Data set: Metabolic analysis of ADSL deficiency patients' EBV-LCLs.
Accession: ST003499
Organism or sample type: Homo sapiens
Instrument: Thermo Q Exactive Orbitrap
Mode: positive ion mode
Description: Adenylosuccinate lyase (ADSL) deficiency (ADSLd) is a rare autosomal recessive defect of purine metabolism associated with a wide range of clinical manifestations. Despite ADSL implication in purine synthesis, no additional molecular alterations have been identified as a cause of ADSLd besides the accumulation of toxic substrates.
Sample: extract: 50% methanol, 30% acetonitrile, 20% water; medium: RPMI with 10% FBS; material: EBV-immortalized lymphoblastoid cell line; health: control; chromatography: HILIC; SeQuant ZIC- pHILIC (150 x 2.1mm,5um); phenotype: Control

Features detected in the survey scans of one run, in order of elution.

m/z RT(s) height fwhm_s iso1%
198.112 605 1.5e5 19 -
527.142 606 8.7e5 10 -
339.621 606 3.1e5 8 -
446.168 606 2.7e5 11 -
215.094 606 2.4e5 11 -
110.060 606 1.0e5 13 -
505.160 607 3.7e5 18 -
695.192 607 3.5e5 6 -
810.130 607 2.8e5 8 -
656.251 607 2.6e5 8 -
270.148 607 2.1e5 9 -
130.041 608 9.2e5 9 -
359.091 608 8.2e5 19 -
570.178 608 2.6e5 13 -
212.106 610 4.1e5 23 -
130.070 610 3.6e5 9 -
130.032 610 3.2e5 5 -
226.050 610 1.3e5 18 -
85.052 610 1.2e5 13 -
107.060 611 1.2e5 23 -
112.039 612 2.8e5 12 -
172.074 612 1.8e5 20 -
210.085 612 1.6e5 19 -
293.145 613 8.3e5 12 -
331.092 613 1.6e5 13 -
91.979 613 1.3e5 14 -
130.011 615 4.4e5 10 -
98.984 615 3.4e5 9 -
104.069 615 1.2e5 15 -
340.154 616 6.5e5 14 -
131.056 616 6.1e5 10 -
149.077 616 3.3e5 11 -
75.030 616 1.2e5 6 -
87.055 617 8.1e5 13 -
147.089 617 7.5e5 11 -
147.128 617 5.5e5 14 -
130.060 617 4.2e5 12 -
193.058 617 3.8e5 16 -
80.049 617 3.2e5 31 -
157.061 617 2.8e5 7 -
483.178 617 1.2e5 7 -
116.034 618 9.3e5 13 -
513.127 618 6.0e5 8 -
130.063 618 5.2e5 10 -
323.094 618 3.7e5 9 -
301.112 618 3.5e5 8 -
74.024 618 2.3e5 9 -
452.394 618 2.2e5 20 -
345.076 620 4.9e5 10 -
200.173 620 2.6e5 24 -
212.127 620 2.3e5 21 -
140.068 620 1.1e5 15 -
388.112 621 4.4e5 9 -
316.131 621 1.9e5 9 -
144.102 621 1.8e5 18 -
174.087 621 1.7e5 16 -
400.244 622 4.2e5 18 -
482.405 622 3.8e5 5 -
151.096 622 3.3e5 23 -
162.112 622 2.5e5 4 -
331.060 622 2.5e5 6 -
424.363 622 2.4e5 11 -
257.149 622 2.4e5 18 -
468.389 622 2.2e5 11 -
526.430 622 2.1e5 10 -
476.307 622 2.1e5 9 -
350.326 622 1.9e5 9 -
408.368 622 1.9e5 16 -
383.217 622 1.8e5 6 -
280.092 622 1.6e5 9 -
423.646 622 1.6e5 5 -
251.070 622 1.6e5 9 -
172.097 622 1.6e5 18 -
208.108 622 1.5e5 16 -
271.166 622 1.4e5 14 -
198.112 622 1.3e5 10 -
256.175 622 1.3e5 5 -
147.101 622 1.3e5 6 -
228.269 622 1.2e5 8 -
290.161 622 1.1e5 10 -
146.165 623 4.3e5 25 -
131.118 623 3.5e5 10 -
98.984 623 3.0e5 13 -
427.154 623 1.7e5 19 -
248.170 623 1.5e5 14 -
202.107 623 1.3e5 20 -
228.123 623 1.2e5 21 -
205.108 623 1.1e5 41 -
197.117 623 1.1e5 13 -
186.124 623 1.1e5 9 -
105.067 623 1.0e5 5 -
207.159 625 2.2e5 15 -
213.022 625 1.7e5 8 -
256.165 625 1.7e5 10 -
156.138 625 1.4e5 10 -
231.033 625 1.1e5 5 -
82.065 625 9.7e4 9 -
111.044 625 9.7e4 11 -
107.070 625 9.6e4 18 -
380.337 625 9.5e4 16 -
128.954 626 6.3e5 9 -
245.150 626 1.6e5 18 -
110.060 626 1.2e5 24 -
158.096 626 1.2e5 5 -
610.183 626 1.2e5 21 -
430.071 626 1.1e5 13 -
186.113 626 1.1e5 14 -
104.064 626 1.0e5 11 -
432.068 626 1.0e5 10 -
199.108 626 1.0e5 9 -
156.102 626 9.6e4 15 -
246.133 626 9.6e4 11 -
365.206 626 9.1e4 10 -
130.123 626 8.7e4 11 -
372.186 626 8.5e4 13 -
115.075 626 8.3e4 9 -
191.128 626 8.1e4 8 -
152.047 627 2.3e5 14 -
125.107 627 1.7e5 10 -
301.143 627 1.7e5 11 -
170.129 627 1.2e5 10 -
295.166 627 1.1e5 6 -
222.170 627 1.0e5 15 -
168.066 627 9.3e4 16 -
167.107 627 8.9e4 14 -
177.055 627 8.2e4 6 -
88.076 628 9.6e5 16 -
656.252 628 3.0e5 13 -
127.087 628 2.9e5 20 -
105.042 628 2.7e5 16 -
405.199 628 2.3e5 16 -
144.085 628 2.1e5 15 -
158.081 628 2.1e5 20 -
297.148 628 1.8e5 9 -
131.082 628 1.5e5 14 -
106.086 628 1.4e5 18 -
170.118 628 1.2e5 13 -
207.019 628 1.2e5 6 -
159.996 628 1.1e5 6 -
182.081 628 1.0e5 14 -
231.134 628 9.4e4 11 -
273.167 628 9.3e4 11 -
364.342 628 9.3e4 10 -
134.081 628 9.1e4 13 -
102.068 628 8.9e4 10 -
72.081 628 8.9e4 15 -
174.113 628 8.6e4 18 -
101.107 628 8.3e4 11 -
666.132 630 5.8e5 11 25
235.913 630 4.0e5 23 -
233.915 630 3.8e5 24 -
145.097 630 3.3e5 20 -
120.003 630 2.5e5 8 -
146.081 630 2.0e5 26 -
187.108 630 1.5e5 21 -
272.150 630 1.2e5 13 -
163.054 630 1.1e5 19 -
174.992 630 1.1e5 16 -
286.151 630 1.0e5 9 -
198.185 630 9.6e4 9 -
235.154 630 9.6e4 10 -
218.102 630 8.9e4 8 -
179.128 630 7.9e4 14 -
275.104 631 8.6e5 13 17
339.621 631 6.3e5 9 27
331.091 631 2.4e5 5 -
370.052 631 2.0e5 9 -
170.081 631 1.7e5 8 -
149.100 631 1.6e5 16 -
152.071 631 1.3e5 6 -
149.117 631 1.3e5 6 -
212.122 631 1.2e5 5 -
166.086 631 1.2e5 15 -
216.123 631 1.1e5 11 -
125.084 631 1.1e5 15 -
209.069 631 1.0e5 6 -
185.129 631 1.0e5 16 -
228.084 631 9.1e4 6 -
193.095 632 5.5e5 6 -
374.037 632 3.4e5 12 -
145.134 632 2.6e5 13 -
461.139 632 2.0e5 11 -
263.074 632 1.7e5 5 -
150.014 632 1.4e5 5 -
304.300 632 1.3e5 12 -
157.074 632 1.3e5 9 -
335.158 632 1.2e5 9 -
367.164 632 1.2e5 16 -
169.097 632 1.2e5 8 -
244.079 632 1.1e5 6 -
109.076 632 1.1e5 14 -
176.103 632 1.0e5 11 -
158.173 632 9.9e4 11 -
172.110 632 9.8e4 13 -
559.158 634 7.2e5 11 19
382.201 634 2.7e5 14 -
123.040 634 2.4e5 15 -
167.082 634 1.4e5 14 -
89.071 634 1.3e5 38 -
235.075 634 1.1e5 10 -
